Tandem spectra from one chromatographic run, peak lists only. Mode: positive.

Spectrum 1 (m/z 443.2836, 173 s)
```text
229.1547: 1000
144.1004: 632
180.9835: 429
215.1402: 396
70.0681: 194
272.9936: 162
281.1021: 82
215.1248: 72
241.0216: 38
```

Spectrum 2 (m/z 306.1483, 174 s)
```text
129.1019: 1000
72.0825: 684
133.0314: 286
137.0700: 253
104.0544: 242
150.0566: 238
197.9951: 167
154.9868: 161
126.9443: 122
188.1239: 118
114.9460: 104
155.9868: 81
215.0052: 63
61.0133: 59
```

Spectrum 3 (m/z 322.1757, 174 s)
```text
120.0803: 1000
219.1469: 380
72.0826: 260
103.0564: 128
175.1065: 81
196.9537: 53
247.1493: 44
77.0422: 31
236.0814: 29
94.0676: 27
93.0680: 27
166.0911: 24
160.0916: 24
236.1150: 22
```

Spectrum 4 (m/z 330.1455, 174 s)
```text
205.1222: 1000
204.1152: 682
95.0599: 666
112.0877: 227
96.0775: 202
180.9814: 100
174.1169: 87
168.1088: 86
136.0755: 77
124.0732: 74
202.1049: 70
197.9574: 70
68.0536: 68
185.0578: 67
```

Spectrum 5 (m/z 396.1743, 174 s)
```text
187.1102: 1000
136.0746: 579
72.0826: 419
165.0518: 202
215.0975: 194
55.0590: 166
141.1021: 147
189.9854: 125
215.1066: 121
322.1011: 119
188.9882: 114
378.1809: 97
91.0555: 95
182.0829: 89
```

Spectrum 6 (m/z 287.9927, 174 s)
```text
196.9528: 1000
214.9653: 368
143.1152: 223
256.9738: 207
72.0820: 158
228.9348: 108
228.9483: 108
239.9678: 89
175.0573: 76
155.9952: 72
224.9543: 64
72.9436: 61
175.0022: 57
166.9406: 56
```

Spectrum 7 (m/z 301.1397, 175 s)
```text
301.1362: 1000
142.0826: 966
194.9734: 189
70.0680: 184
184.1174: 184
255.0605: 162
158.1094: 128
158.1219: 128
100.0770: 102
98.9733: 101
82.0713: 92
180.0877: 91
71.0522: 86
283.0991: 57
```

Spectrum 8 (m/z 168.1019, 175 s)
```text
150.1095: 1000
168.1051: 776
151.1218: 736
55.0591: 444
58.0308: 290
79.0560: 266
90.9027: 259
82.0613: 246
81.0672: 245
83.0461: 198
136.0861: 190
140.1035: 129
98.0816: 108
79.0344: 97
```

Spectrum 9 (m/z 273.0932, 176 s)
```text
273.0923: 1000
100.9287: 448
159.9691: 401
180.9783: 343
70.0667: 253
159.9508: 242
144.9156: 230
118.9436: 208
255.0976: 203
159.9357: 181
160.0431: 181
231.9203: 146
72.0787: 135
56.9451: 120
```

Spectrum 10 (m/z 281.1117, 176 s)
```text
208.9960: 1000
263.1010: 912
191.0846: 835
148.9717: 704
203.0767: 390
145.0738: 278
173.0654: 265
150.0304: 247
174.0783: 190
167.0746: 186
149.0191: 176
227.0854: 174
176.9695: 172
130.9973: 165
```

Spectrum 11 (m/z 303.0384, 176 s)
```text
98.9760: 1000
143.0022: 642
170.9957: 481
158.9989: 132
215.0213: 51
189.0153: 51
231.0121: 47
203.0212: 47
54.9898: 40
231.0262: 33
71.9574: 31
243.0147: 27
113.0587: 25
158.0848: 24
```

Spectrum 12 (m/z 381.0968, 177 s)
```text
159.0246: 1000
203.0500: 334
177.0321: 312
231.0401: 227
173.0376: 226
129.0103: 215
191.0262: 163
249.0535: 157
131.0036: 155
145.0070: 131
102.9966: 124
157.0088: 74
175.0162: 60
216.0142: 53
```

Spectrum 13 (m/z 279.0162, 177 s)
```text
149.0234: 1000
206.9934: 204
146.9733: 194
121.0293: 107
201.0513: 93
114.9476: 68
158.9740: 68
93.0337: 65
72.9383: 49
65.0411: 47
144.9577: 41
128.9642: 30
142.9583: 28
57.0738: 26
```

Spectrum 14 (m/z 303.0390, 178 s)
```text
98.9758: 1000
143.0019: 439
170.9956: 429
158.9976: 141
231.0243: 92
158.0814: 70
215.0131: 60
54.9876: 35
285.1237: 33
95.0500: 32
257.0533: 28
71.9542: 25
217.1010: 25
215.0858: 25
```

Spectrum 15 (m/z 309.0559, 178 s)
```text
177.0117: 1000
149.0186: 866
157.0050: 493
191.0238: 412
175.0185: 380
131.0016: 353
104.9935: 294
195.0314: 178
134.9996: 148
291.1636: 145
195.0206: 134
116.9930: 115
177.0560: 85
167.0281: 83
```

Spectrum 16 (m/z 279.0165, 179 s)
```text
149.0232: 1000
206.9948: 234
146.9725: 143
121.0293: 110
201.0499: 61
114.9456: 58
70.9598: 38
201.0382: 38
93.0346: 37
158.9693: 36
128.9616: 36
144.9574: 31
57.0722: 30
65.0397: 30
```

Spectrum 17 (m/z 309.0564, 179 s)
```text
177.0110: 1000
149.0176: 727
191.0218: 657
195.0237: 557
116.9913: 398
131.0058: 333
157.0098: 269
135.0024: 267
104.9946: 236
175.0219: 183
86.9727: 143
237.0118: 142
113.0445: 130
175.0094: 122
```

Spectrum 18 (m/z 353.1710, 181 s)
```text
144.1016: 1000
188.0383: 540
98.0999: 308
217.0662: 247
69.0720: 189
76.0420: 156
353.1689: 124
120.0768: 118
165.0530: 92
335.1716: 88
143.1256: 86
98.9755: 72
281.0274: 60
131.0000: 55
```

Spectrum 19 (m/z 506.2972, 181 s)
```text
310.1770: 1000
506.2926: 936
407.2273: 884
213.1183: 711
126.0538: 226
70.0670: 199
294.1719: 181
169.1290: 143
197.1252: 116
160.0736: 110
204.1199: 92
98.0595: 91
195.1116: 90
188.0398: 88
```

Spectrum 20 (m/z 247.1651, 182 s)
```text
72.0834: 1000
148.0995: 749
130.0847: 530
74.0624: 417
56.0522: 377
55.0583: 373
158.0826: 280
154.9912: 151
56.9688: 138
175.0404: 107
161.9828: 103
201.0030: 86
57.0377: 61
84.0430: 56
```

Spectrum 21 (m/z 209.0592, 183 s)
```text
87.0052: 1000
117.0136: 843
105.0122: 631
60.9877: 533
121.0698: 429
135.0225: 415
101.0190: 261
88.9842: 245
79.0000: 173
145.0154: 156
98.9755: 129
91.0537: 124
77.0387: 114
70.0667: 109
```

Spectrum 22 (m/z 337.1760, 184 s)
```text
70.0666: 1000
190.1270: 920
319.1625: 636
131.0008: 407
149.0702: 326
135.0606: 310
159.0659: 112
137.0694: 104
119.0764: 97
```

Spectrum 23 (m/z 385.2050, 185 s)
```text
367.1227: 1000
72.0829: 242
182.9826: 193
177.1003: 126
84.0445: 87
157.0006: 59
109.0658: 50
```

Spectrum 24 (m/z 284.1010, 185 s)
```text
266.1446: 1000
190.0722: 960
105.0677: 857
284.0998: 658
236.0773: 385
184.0828: 302
77.0388: 293
148.0491: 271
135.0338: 259
178.0175: 223
70.0679: 187
115.0605: 179
57.0400: 168
149.0622: 136
```

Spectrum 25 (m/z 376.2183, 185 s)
```text
244.2125: 1000
86.0989: 246
218.1083: 196
114.0994: 169
156.1169: 166
72.0821: 130
179.0694: 123
358.1411: 87
187.1485: 84
227.1778: 77
210.1557: 74
137.0559: 72
104.0382: 52
233.1231: 47
```

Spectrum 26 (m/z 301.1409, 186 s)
```text
301.1388: 1000
121.0635: 496
283.1643: 337
147.0788: 243
135.0796: 233
86.0958: 232
237.0961: 231
146.9684: 182
184.0962: 136
158.1121: 126
285.0446: 85
171.0758: 66
82.0760: 45
```

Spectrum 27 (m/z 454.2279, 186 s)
```text
213.1232: 1000
203.1160: 738
204.1200: 475
161.0778: 297
160.0764: 296
454.2229: 285
418.1384: 205
251.1113: 159
176.0941: 133
171.1109: 44
```

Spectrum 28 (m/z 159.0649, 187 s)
```text
72.9375: 1000
56.9655: 379
71.9283: 308
55.9368: 246
56.9470: 170
98.9809: 138
142.1144: 124
55.0561: 103
57.9392: 79
72.9858: 59
```

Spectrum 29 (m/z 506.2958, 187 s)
```text
310.1756: 1000
506.2901: 661
213.1201: 457
407.2203: 373
70.0667: 238
407.2416: 231
294.1750: 204
169.1321: 161
126.0588: 118
98.0606: 113
195.1050: 93
407.1995: 86
388.0907: 75
197.1219: 74
```

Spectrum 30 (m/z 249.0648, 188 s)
```text
131.0026: 1000
157.0189: 373
84.9974: 345
203.0221: 333
56.9673: 324
82.9817: 264
112.9911: 139
86.9715: 131
98.9731: 130
72.9381: 96
91.0508: 71
56.0508: 70
71.9514: 63
70.9570: 47
```

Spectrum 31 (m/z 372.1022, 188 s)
```text
267.9983: 1000
251.9694: 786
267.0031: 455
73.0483: 409
356.0776: 352
354.1511: 336
356.0601: 322
249.9784: 245
250.9643: 209
354.1382: 204
206.0126: 200
266.0275: 190
282.0574: 156
266.9932: 152
```

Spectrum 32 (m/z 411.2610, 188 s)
```text
213.1234: 1000
70.0667: 226
171.1474: 109
273.0614: 92
116.0700: 85
72.0826: 76
218.1271: 28
199.1437: 27
247.0825: 27
367.1877: 25
187.0625: 23
```

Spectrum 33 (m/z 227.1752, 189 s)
```text
125.0673: 1000
72.9366: 805
86.1037: 597
137.1060: 502
211.0216: 498
209.1336: 496
125.0746: 479
107.0041: 443
70.0654: 359
181.0860: 346
154.9793: 320
81.0640: 231
171.0121: 224
167.0718: 111
```

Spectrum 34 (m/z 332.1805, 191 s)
```text
187.1063: 1000
286.1600: 474
72.0839: 425
123.0902: 247
314.1299: 219
170.0766: 194
74.0242: 185
159.0739: 167
86.0991: 153
286.1416: 140
124.1007: 129
69.0746: 123
143.0607: 79
109.0680: 69
```

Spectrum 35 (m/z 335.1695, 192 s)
```text
318.1342: 1000
189.1017: 925
290.1471: 573
279.1285: 562
149.0253: 548
161.1046: 427
244.1460: 350
212.0828: 327
56.9700: 254
94.0641: 109
```

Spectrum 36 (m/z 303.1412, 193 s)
```text
285.1770: 1000
303.1396: 902
126.0904: 556
239.1715: 256
84.0830: 189
98.0619: 92
284.2711: 65
128.1064: 58
110.0935: 56
144.1012: 55
105.0697: 54
154.0892: 52
86.0988: 46
152.1093: 45
```

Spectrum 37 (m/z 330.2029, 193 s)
```text
187.1427: 1000
116.0692: 441
86.0978: 380
215.1398: 258
142.1225: 187
70.0681: 180
243.1350: 122
156.0640: 98
227.0902: 88
74.0619: 84
181.0957: 79
101.0681: 79
91.0522: 75
69.0728: 65
```

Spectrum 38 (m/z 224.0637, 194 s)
```text
192.0007: 1000
208.0307: 965
134.0167: 297
165.9822: 185
163.9715: 174
207.0390: 163
176.9841: 161
191.0044: 136
106.0667: 125
133.0121: 70
206.1278: 65
96.9420: 60
161.9500: 58
154.0859: 56
```

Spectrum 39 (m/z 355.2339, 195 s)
```text
86.0978: 1000
199.1792: 571
227.1744: 195
69.0726: 136
250.9686: 135
309.0872: 128
131.0018: 72
263.0936: 72
242.1425: 69
191.0252: 52
242.1608: 39
267.0037: 36
263.0467: 31
266.9934: 21
```

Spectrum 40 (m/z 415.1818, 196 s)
```text
143.1185: 1000
86.0961: 676
397.1883: 364
379.0693: 219
171.1079: 147
256.0905: 90
221.1321: 83
213.1222: 82
201.0821: 80
71.9515: 48
215.1388: 41
```

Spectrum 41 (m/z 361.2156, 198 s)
```text
86.0981: 1000
200.1876: 891
199.1774: 786
87.0990: 309
173.0714: 119
228.1772: 91
287.1381: 51
69.0719: 50
248.1391: 47
56.9674: 45
```

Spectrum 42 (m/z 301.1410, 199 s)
```text
301.1449: 1000
142.0824: 317
70.0667: 175
144.1082: 137
133.0811: 110
211.1252: 83
116.0685: 82
105.0713: 78
96.9976: 75
284.1864: 64
87.1025: 53
81.0373: 51
77.0378: 50
158.1156: 48
```

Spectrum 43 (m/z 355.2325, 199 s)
```text
86.0978: 1000
191.0131: 361
131.0002: 284
199.1850: 277
267.0031: 235
234.0820: 200
309.1445: 184
242.1450: 183
250.9648: 166
152.0631: 161
337.1387: 144
69.0678: 130
129.1031: 119
178.9559: 105
```

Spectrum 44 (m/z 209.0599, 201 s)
```text
111.0539: 1000
117.0128: 399
149.0731: 298
77.0377: 204
84.0419: 188
161.0411: 173
145.0134: 164
60.9865: 149
163.0784: 139
135.0222: 127
105.0068: 126
105.0144: 126
122.0686: 121
53.0425: 119
```

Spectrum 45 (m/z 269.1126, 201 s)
```text
131.0017: 1000
177.0052: 452
209.0932: 389
82.9820: 271
149.0642: 207
149.0762: 207
223.0543: 169
136.0590: 165
163.0712: 145
161.0590: 144
56.9701: 128
112.9857: 120
98.9721: 113
158.0757: 107
```

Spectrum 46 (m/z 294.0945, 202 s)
```text
294.0986: 1000
180.0876: 112
118.0581: 91
222.1195: 62
91.0528: 60
166.0747: 54
141.9605: 50
116.0518: 45
136.0601: 36
86.0980: 29
108.9979: 22
97.9929: 21
```

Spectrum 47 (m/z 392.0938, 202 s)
```text
199.0529: 1000
192.0298: 178
125.0698: 165
149.0212: 101
150.0261: 78
201.0639: 73
346.0889: 53
315.0436: 40
320.0794: 37
374.0892: 31
120.9902: 28
274.0789: 21
70.0690: 20
```

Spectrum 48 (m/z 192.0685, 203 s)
```text
61.0126: 1000
56.0523: 733
98.0609: 596
133.0311: 565
144.0664: 522
104.0542: 509
150.0574: 231
68.0514: 200
87.0300: 148
129.0711: 112
55.9373: 100
74.0258: 100
72.9378: 98
102.0544: 82
```

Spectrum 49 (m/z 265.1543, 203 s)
```text
177.0536: 1000
145.0279: 967
149.0562: 363
89.0379: 351
117.0338: 245
219.1473: 199
248.1260: 134
134.0368: 131
78.0464: 119
77.0347: 93
206.0749: 91
190.9956: 78
164.1290: 72
149.1152: 52
```

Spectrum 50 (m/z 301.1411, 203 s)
```text
142.0852: 1000
158.1236: 177
86.0988: 171
82.0668: 143
70.0700: 117
100.0737: 88
239.1127: 81
55.0578: 65
283.1501: 59
156.0797: 44
144.0989: 42
100.0811: 35
71.0516: 30
252.9754: 28
```

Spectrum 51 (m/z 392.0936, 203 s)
```text
199.0528: 1000
125.0705: 191
149.0238: 182
192.0318: 172
320.0714: 129
150.0304: 61
70.0665: 52
151.0870: 49
201.0687: 43
351.0251: 42
197.1380: 42
351.0151: 37
132.1020: 34
261.1628: 32
```

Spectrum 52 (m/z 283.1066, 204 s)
```text
283.1026: 1000
219.1148: 208
223.0615: 140
134.9524: 109
182.0701: 84
163.0819: 80
167.0444: 40
166.0773: 40
```

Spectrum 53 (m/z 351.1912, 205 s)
```text
142.1218: 1000
74.0636: 152
69.0735: 128
333.1589: 86
315.0583: 84
124.1137: 79
315.0362: 73
232.1214: 72
166.0948: 61
164.1164: 60
209.0063: 51
166.0757: 46
143.0446: 42
193.0569: 33
```

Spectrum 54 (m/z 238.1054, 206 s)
```text
238.1058: 1000
72.9390: 222
150.0893: 211
55.9381: 191
178.0862: 143
137.0816: 142
115.9518: 129
147.9791: 102
56.9449: 98
148.0785: 85
134.0582: 76
177.9927: 75
146.9719: 68
122.0980: 57
```

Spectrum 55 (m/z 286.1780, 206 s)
```text
70.0675: 1000
155.0811: 235
286.1763: 213
127.0940: 212
126.0937: 141
143.1112: 125
86.0948: 78
258.1893: 34
212.0983: 30
185.0866: 28
146.9769: 25
99.0659: 21
```

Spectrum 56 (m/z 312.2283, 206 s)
```text
312.2236: 1000
248.1151: 380
86.0947: 269
225.1543: 252
113.0336: 231
277.1246: 201
153.1047: 164
141.1017: 143
192.0189: 134
55.0620: 125
131.0716: 111
131.0021: 110
221.0995: 108
82.0613: 87
```

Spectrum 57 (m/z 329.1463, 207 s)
```text
311.1343: 1000
98.9827: 920
329.1502: 625
84.0461: 446
190.0455: 223
311.1513: 214
167.0746: 209
174.9927: 161
241.0949: 126
231.0710: 123
209.0847: 117
175.0814: 107
152.0527: 100
148.0302: 99
```

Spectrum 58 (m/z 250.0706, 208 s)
```text
178.0518: 1000
160.0441: 489
136.0506: 379
132.0541: 280
206.0937: 234
190.1363: 224
84.0457: 149
121.0817: 134
160.0315: 103
53.0424: 89
180.9436: 55
82.0708: 37
77.0415: 36
```

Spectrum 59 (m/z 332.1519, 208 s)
```text
314.0951: 1000
121.0651: 646
183.0789: 477
103.0514: 358
222.9646: 351
168.0848: 244
196.0201: 198
91.0570: 179
86.0947: 175
332.1472: 171
143.1204: 169
272.0011: 155
272.1489: 78
94.0271: 46
```

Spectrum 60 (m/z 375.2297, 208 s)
```text
173.1264: 1000
86.0990: 930
357.1451: 619
169.0963: 511
72.0822: 497
227.1747: 461
144.0781: 314
200.1763: 309
187.1050: 239
173.1375: 230
129.0709: 198
201.1069: 186
201.1329: 186
87.0983: 183
```

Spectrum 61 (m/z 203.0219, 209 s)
```text
160.0712: 1000
132.0482: 616
84.9968: 469
132.0857: 389
72.9419: 386
129.0260: 257
84.9599: 234
173.0305: 223
82.9804: 206
142.0636: 168
72.0813: 144
70.9416: 143
130.9617: 129
117.0557: 122
```

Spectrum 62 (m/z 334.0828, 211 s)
```text
131.0018: 1000
177.0076: 704
288.0735: 616
196.0280: 299
124.0069: 291
82.9829: 250
112.9914: 202
178.0850: 171
72.0837: 139
217.1313: 109
334.0863: 109
56.9706: 104
230.0467: 90
169.1301: 79
```

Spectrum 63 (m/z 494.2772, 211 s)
```text
264.1078: 1000
220.0807: 687
202.0714: 432
192.0885: 313
366.0857: 148
180.0626: 141
264.1461: 79
264.0722: 63
132.0973: 33
72.0834: 33
213.1138: 28
```

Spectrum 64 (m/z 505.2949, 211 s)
```text
275.1301: 1000
275.2000: 458
485.2870: 405
231.1761: 313
199.1403: 308
275.1881: 161
171.1627: 136
487.1117: 131
176.1264: 129
72.0821: 123
469.2094: 96
257.1821: 95
345.1245: 83
171.1405: 60
```

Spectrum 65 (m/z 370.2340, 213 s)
```text
178.0711: 1000
224.0773: 616
225.1650: 170
135.0286: 70
161.0491: 70
126.0941: 48
134.0320: 43
253.1621: 33
161.0417: 28
177.0740: 27
253.1501: 24
```

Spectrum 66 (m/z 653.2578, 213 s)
```text
327.1309: 1000
136.0769: 198
221.0929: 106
299.1317: 79
299.1444: 51
107.0500: 40
254.1162: 31
327.0437: 30
607.1344: 21
```

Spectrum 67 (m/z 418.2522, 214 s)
```text
206.1052: 1000
185.1634: 998
400.1841: 954
130.0536: 893
144.1039: 691
86.0964: 557
382.0540: 483
352.9627: 371
344.1549: 366
328.1296: 358
285.1702: 334
242.0582: 307
340.9591: 274
326.1603: 268
```

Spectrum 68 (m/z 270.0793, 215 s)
```text
149.0036: 1000
181.0878: 747
168.0795: 638
252.1388: 626
121.0099: 571
181.0267: 305
156.0782: 239
220.1123: 233
182.0990: 206
208.1066: 206
194.0949: 201
195.1006: 182
211.1478: 178
224.1305: 165
```

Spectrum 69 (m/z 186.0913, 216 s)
```text
186.0926: 1000
84.9652: 332
171.0606: 235
91.0583: 172
72.9376: 103
115.0522: 64
55.0569: 45
56.9422: 34
128.0478: 34
115.0620: 32
55.9352: 22
```

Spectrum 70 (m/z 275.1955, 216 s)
```text
72.0824: 1000
176.1290: 419
215.1183: 315
55.0575: 188
158.1150: 172
171.1510: 134
170.1155: 90
156.0895: 86
257.1822: 83
160.0802: 82
132.0795: 79
117.0590: 65
57.0607: 59
216.1142: 57
```

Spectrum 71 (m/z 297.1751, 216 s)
```text
281.0514: 1000
265.0160: 786
248.9842: 681
207.0288: 420
136.0759: 390
191.0004: 320
137.0790: 218
297.1749: 195
138.0816: 157
73.0505: 154
91.0565: 132
205.0175: 118
92.0591: 114
220.9413: 107
```

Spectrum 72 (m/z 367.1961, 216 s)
```text
156.0758: 1000
110.0720: 450
86.1023: 380
157.0422: 196
145.9634: 189
205.0468: 168
110.0778: 164
184.1404: 106
131.0055: 89
95.0564: 38
```

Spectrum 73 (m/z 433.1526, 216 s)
```text
199.0506: 1000
336.1921: 653
341.0356: 575
320.0669: 557
304.9742: 233
265.0435: 217
107.0494: 184
415.1273: 181
138.0540: 157
235.1068: 136
201.0681: 126
184.9994: 121
86.0907: 83
265.0258: 72
```

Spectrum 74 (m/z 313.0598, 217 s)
```text
131.0005: 1000
175.0208: 552
175.0000: 295
86.0965: 262
267.0594: 243
112.9904: 206
221.0351: 155
155.0793: 148
267.0681: 146
203.0022: 127
56.9673: 124
98.9718: 89
221.0125: 89
149.0244: 73
```

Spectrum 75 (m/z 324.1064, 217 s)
```text
324.1077: 1000
170.0576: 212
201.0369: 198
149.0201: 184
278.1476: 155
242.0558: 145
169.0433: 121
167.0866: 90
306.1175: 81
118.9176: 76
205.0862: 67
177.0571: 62
201.0490: 33
149.0330: 28
```

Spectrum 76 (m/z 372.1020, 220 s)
```text
267.9956: 1000
356.0730: 453
73.0476: 362
267.0004: 361
249.9949: 352
248.9918: 305
282.0560: 295
251.9709: 186
251.9594: 184
266.0163: 181
251.9808: 93
74.0514: 81
327.0856: 64
208.0402: 51
```

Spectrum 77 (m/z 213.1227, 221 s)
```text
181.1055: 1000
196.1157: 737
169.0760: 524
157.0739: 388
196.1028: 347
185.0837: 337
137.0765: 290
171.0950: 243
56.9674: 187
84.9636: 171
185.0626: 169
171.0842: 162
130.0669: 141
115.0551: 133
```

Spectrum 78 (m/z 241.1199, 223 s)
```text
70.0664: 1000
144.1007: 452
163.0903: 290
241.1212: 274
177.0996: 243
133.0746: 225
135.0871: 212
135.0563: 161
157.0709: 142
205.0944: 108
223.1039: 94
149.1059: 85
175.0834: 83
159.0896: 79
```

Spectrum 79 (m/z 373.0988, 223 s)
```text
268.9976: 1000
357.0735: 740
252.9707: 399
251.0969: 382
73.0494: 325
267.9993: 312
266.9971: 262
355.1363: 208
250.9736: 191
224.9456: 181
251.9765: 159
250.9883: 159
283.0489: 152
341.0409: 148
```

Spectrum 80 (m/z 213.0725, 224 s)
```text
171.0916: 1000
169.0761: 552
70.0616: 410
154.0658: 264
143.0739: 229
167.0857: 220
213.0750: 186
95.0561: 166
77.0380: 150
129.0542: 145
144.0829: 51
```

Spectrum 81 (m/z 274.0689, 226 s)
```text
201.0462: 1000
172.0776: 189
211.1201: 139
194.1073: 134
169.0175: 125
86.0984: 111
161.0384: 91
121.0663: 79
91.0581: 69
77.0421: 42
72.0825: 20
```

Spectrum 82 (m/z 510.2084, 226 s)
```text
310.1873: 1000
230.0864: 630
492.1750: 614
70.0647: 359
374.1874: 268
281.1459: 232
205.0891: 198
138.0871: 163
```

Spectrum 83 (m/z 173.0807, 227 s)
```text
90.9039: 1000
73.0306: 579
131.9278: 346
55.0230: 265
71.9300: 223
101.0207: 208
71.0643: 190
88.0065: 141
72.9365: 129
82.9813: 103
73.0709: 96
55.9342: 84
55.0554: 84
118.9200: 82
```

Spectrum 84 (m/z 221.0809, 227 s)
```text
162.0565: 1000
130.9939: 949
109.0280: 820
203.1163: 622
91.0573: 500
133.0845: 403
105.0747: 358
56.9660: 329
82.9813: 238
53.0422: 127
133.0723: 101
```

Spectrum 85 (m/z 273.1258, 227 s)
```text
160.0442: 1000
178.1186: 289
71.0684: 273
70.0652: 211
145.1033: 195
182.9721: 195
177.0628: 192
146.0657: 174
181.9703: 146
163.1005: 138
136.0747: 126
102.0748: 109
56.9441: 109
201.0119: 102
```

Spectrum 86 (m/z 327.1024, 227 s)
```text
98.9850: 1000
136.0740: 579
152.0537: 534
281.0841: 484
251.0588: 457
189.0455: 353
228.0935: 339
107.0492: 332
291.0797: 273
250.9917: 203
225.9953: 145
221.0848: 143
111.0341: 135
196.9955: 135
```

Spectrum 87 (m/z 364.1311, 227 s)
```text
170.0963: 1000
243.1084: 578
155.0705: 464
150.0520: 396
156.0786: 311
144.0793: 269
243.1205: 252
168.0814: 225
265.1197: 223
219.1136: 184
128.0566: 169
182.0953: 151
130.0674: 142
121.0610: 137
```

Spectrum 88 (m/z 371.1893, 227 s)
```text
266.9995: 1000
355.0708: 384
250.9675: 378
73.0490: 309
281.0545: 245
147.0659: 103
285.0125: 94
248.9971: 91
222.9325: 75
149.0463: 73
178.9672: 67
206.9923: 64
265.0256: 64
265.0115: 45
```

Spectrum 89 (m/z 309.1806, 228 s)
```text
177.0059: 1000
130.9995: 901
309.1781: 681
94.0646: 244
177.0520: 235
152.0536: 145
56.9651: 121
217.0350: 112
112.9928: 107
136.0753: 98
197.1266: 95
84.9587: 85
82.9800: 84
98.9790: 75
```

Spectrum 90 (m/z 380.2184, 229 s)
```text
171.1490: 1000
72.0826: 854
199.1416: 356
182.0793: 193
136.0764: 167
281.1462: 161
165.0549: 106
55.0575: 81
298.0603: 55
147.0458: 44
143.1552: 32
91.0549: 27
205.0920: 26
123.0496: 24
```

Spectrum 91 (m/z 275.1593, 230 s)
```text
158.0815: 1000
176.0936: 785
84.0466: 722
72.0828: 626
55.0581: 286
102.0528: 157
201.0560: 128
56.0549: 111
98.9762: 109
73.0671: 66
201.1231: 55
215.0239: 38
85.0313: 36
172.0455: 34
```

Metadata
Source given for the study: vinegar
Instrument: Agilent 5977B,  TripleTOF5600
Material: commercial vinegar
Data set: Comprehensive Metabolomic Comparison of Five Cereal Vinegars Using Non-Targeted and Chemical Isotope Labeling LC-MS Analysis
